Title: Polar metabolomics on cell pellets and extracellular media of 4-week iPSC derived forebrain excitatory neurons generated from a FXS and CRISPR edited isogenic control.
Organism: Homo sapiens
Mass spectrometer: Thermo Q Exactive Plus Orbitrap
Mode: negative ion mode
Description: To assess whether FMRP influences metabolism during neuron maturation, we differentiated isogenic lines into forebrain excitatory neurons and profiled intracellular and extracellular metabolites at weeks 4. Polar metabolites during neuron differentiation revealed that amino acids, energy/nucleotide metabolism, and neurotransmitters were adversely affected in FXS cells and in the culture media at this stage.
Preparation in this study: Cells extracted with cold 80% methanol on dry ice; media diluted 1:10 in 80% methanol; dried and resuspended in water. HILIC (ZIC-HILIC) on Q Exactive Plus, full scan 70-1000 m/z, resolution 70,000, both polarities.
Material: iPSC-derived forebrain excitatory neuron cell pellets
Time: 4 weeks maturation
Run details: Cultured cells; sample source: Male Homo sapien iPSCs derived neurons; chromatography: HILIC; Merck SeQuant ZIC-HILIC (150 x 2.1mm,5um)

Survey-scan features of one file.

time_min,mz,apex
7.71,298.114,9.1e5
7.71,76.969,8.0e5
7.71,101.060,4.2e5
7.71,397.088,2.3e5
7.71,292.067,2.2e5
7.71,171.102,2.1e5
7.73,271.103,9.0e5
7.73,173.008,7.9e5
7.73,310.078,4.7e5
7.73,99.055,2.1e5
7.73,75.027,2.0e5
7.73,115.002,1.8e5
7.76,111.055,1.2e6
7.76,174.066,1.1e6
7.76,135.030,1.0e6
7.76,155.035,8.9e5
7.76,146.054,8.4e5
7.76,132.019,8.3e5
7.76,135.019,8.0e5
7.76,100.039,7.9e5
7.76,199.073,6.1e5
7.76,185.046,5.8e5
7.76,115.014,5.4e5
7.76,76.987,5.1e5
7.76,170.046,4.8e5
7.76,197.083,4.4e5
7.76,219.088,4.3e5
7.76,148.062,4.2e5
7.76,126.030,3.8e5
7.76,100.003,3.8e5
7.76,168.040,3.5e5
7.76,188.082,3.4e5
7.76,180.041,3.4e5
7.76,217.084,3.4e5
7.76,84.019,3.3e5
7.76,215.068,3.2e5
7.76,134.054,3.2e5
7.76,124.014,3.1e5
7.76,178.073,3.1e5
7.76,153.066,3.0e5
7.76,109.003,3.0e5
7.76,139.014,2.9e5
7.76,164.065,2.9e5
7.76,167.057,2.9e5
7.76,214.109,2.7e5
7.76,137.054,2.6e5
7.76,188.046,2.4e5
7.76,148.070,2.2e5
7.76,188.065,2.2e5
7.76,126.055,2.2e5
7.76,112.003,2.1e5
7.76,204.052,2.0e5
7.76,196.072,2.0e5
7.76,127.014,1.9e5
7.76,171.030,1.9e5
7.78,183.067,1.3e6
7.78,108.038,1.2e6
7.78,228.089,1.1e6
7.78,159.030,1.1e6
7.78,225.089,1.1e6
7.78,200.057,1.0e6
7.78,117.020,9.4e5
7.78,158.035,9.3e5
7.78,143.035,8.6e5
7.78,142.040,8.5e5
7.78,229.084,7.6e5
7.78,237.089,7.4e5
7.78,243.100,7.2e5
7.78,241.084,7.1e5
7.78,239.105,6.8e5
7.78,255.100,6.0e5
7.78,242.105,5.9e5
7.78,144.019,5.4e5
7.78,223.074,5.4e5
7.78,230.068,5.2e5
7.78,232.084,5.1e5
7.78,251.105,4.7e5
7.78,220.084,4.5e5
7.78,269.116,4.3e5
7.78,187.073,4.1e5
7.78,108.032,4.0e5
7.78,222.078,3.7e5
7.78,227.068,3.6e5
7.78,258.100,3.6e5
7.78,231.099,3.6e5
7.78,206.068,3.5e5
7.78,137.071,3.4e5
7.78,106.048,3.4e5
7.78,131.060,3.3e5
7.78,197.058,3.3e5
7.78,141.066,3.2e5
7.78,174.030,3.1e5
7.78,268.096,2.9e5
7.78,176.065,2.9e5
7.78,249.089,2.9e5
7.78,265.085,2.8e5
7.78,164.057,2.8e5
7.78,186.041,2.7e5
7.78,244.120,2.7e5
7.78,252.089,2.7e5
7.78,123.066,2.6e5
7.78,226.084,2.5e5
7.78,250.085,2.5e5
7.78,283.096,2.4e5
7.78,248.079,2.4e5
7.78,227.094,2.4e5
7.78,269.080,2.2e5
7.78,124.059,2.2e5
7.78,284.127,2.1e5
7.78,283.131,2.0e5
7.78,248.115,1.9e5
7.78,256.120,1.8e5
7.78,224.058,1.8e5
7.78,233.104,1.8e5
7.78,229.109,1.7e5
7.78,228.053,1.7e5
7.80,283.114,7.6e5
7.81,307.114,2.7e5
7.83,242.080,1.2e6
7.83,230.105,5.6e5
7.83,168.077,2.3e5
7.83,297.111,1.8e5
7.85,152.046,8.4e5
7.85,302.101,4.5e5
7.85,122.071,3.8e5
7.85,215.093,3.5e5
7.85,215.057,2.7e5
7.85,187.081,2.2e5
7.85,170.072,2.1e5
7.85,199.098,2.0e5
7.85,235.074,1.9e5
7.85,131.064,1.8e5
7.85,92.046,1.7e5
7.87,135.030,6.8e5
7.87,78.958,5.7e5
7.87,93.045,5.7e5
7.87,220.084,3.0e5
7.87,186.067,2.9e5
7.87,152.995,2.8e5
7.87,141.020,2.7e5
7.87,278.116,2.7e5
7.87,149.082,2.7e5
7.87,259.095,2.6e5
7.87,411.165,2.5e5
7.87,99.055,2.3e5
7.87,216.052,2.2e5
7.87,92.013,2.1e5
7.87,194.056,2.0e5
7.87,129.045,1.7e5
7.87,271.132,1.7e5
7.90,226.048,6.0e5
7.90,110.071,3.7e5
7.90,100.998,3.1e5
7.90,109.003,2.9e5
7.90,84.019,2.6e5
7.90,155.058,2.2e5
7.90,156.040,2.1e5
7.90,167.057,1.8e5
7.92,160.081,4.5e5
7.92,322.114,2.2e5
7.93,319.079,1.9e5
7.94,144.066,5.3e5
7.94,365.052,2.8e5
7.94,325.126,2.1e5
7.95,365.116,5.6e5
7.97,189.059,8.3e5
7.97,381.111,5.9e5
7.97,95.979,3.5e5
7.97,96.976,2.1e5
7.97,313.113,8.1e5
7.99,146.058,8.6e5
8.01,74.023,1.2e6
8.01,79.956,3.1e5
8.01,291.131,2.8e5
8.01,84.044,2.3e5
8.01,346.056,2.2e5
8.04,292.059,4.0e5
8.04,271.004,3.7e5
8.04,101.071,3.4e5
8.04,107.037,3.3e5
8.04,117.074,2.1e5
8.04,145.004,1.9e5
8.04,276.064,6.8e5
8.06,87.044,4.5e5
8.09,121.028,1.2e6
8.09,145.066,5.1e5
8.09,167.043,4.7e5
8.09,377.086,1.9e5
8.09,431.092,2.0e5
8.11,540.055,1.2e6
8.11,450.129,8.7e5
8.11,155.035,4.6e5
8.11,128.053,3.6e5
8.11,115.029,3.1e5
8.11,239.105,3.0e5
8.11,212.057,2.5e5
8.11,145.069,2.3e5
8.11,205.159,2.3e5
8.11,106.048,2.3e5
8.11,231.062,2.3e5
